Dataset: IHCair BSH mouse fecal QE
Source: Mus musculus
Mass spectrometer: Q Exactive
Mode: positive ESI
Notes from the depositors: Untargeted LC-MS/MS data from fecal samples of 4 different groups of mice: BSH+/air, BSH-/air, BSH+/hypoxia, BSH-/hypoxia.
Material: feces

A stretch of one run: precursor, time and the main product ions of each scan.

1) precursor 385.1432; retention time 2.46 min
strong (>30%): 180.1021 303.1706
medium (5-30%): 124.0759

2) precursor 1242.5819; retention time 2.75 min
strong (>30%): 462.2680 337.2530
medium (5-30%): 480.2781 498.2888 319.2427 126.0221 533.3256 227.1437 516.3006 209.1324
weak (<5%): 208.0654 213.1648 613.2810

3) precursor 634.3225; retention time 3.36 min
strong (>30%): 634.3221
medium (5-30%): 491.2633 424.1855 537.2682
weak (<5%): 327.1313

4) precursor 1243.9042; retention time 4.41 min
strong (>30%): 373.2743 355.2638 374.2776 356.2668
medium (5-30%): 426.3216 427.3264 337.2531
weak (<5%): 391.2838 319.2420 247.1685

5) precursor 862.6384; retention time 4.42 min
strong (>30%): 454.3535 454.2625 453.2590
medium (5-30%): 355.2641
weak (<5%): 356.2648

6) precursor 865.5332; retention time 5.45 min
strong (>30%): 473.2412 80.9482 437.2646

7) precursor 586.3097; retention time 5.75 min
strong (>30%): 518.3223 146.9819 459.2485 313.2745
medium (5-30%): 86.0966
weak (<5%): 104.1072 95.0855 109.1012 85.1014 257.2494

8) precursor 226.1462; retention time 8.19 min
strong (>30%): 226.1465 211.1233
medium (5-30%): 161.9697 114.9564 117.9799 143.9590 115.9641 183.0919
weak (<5%): 184.0963 116.9720 140.9960 167.0689
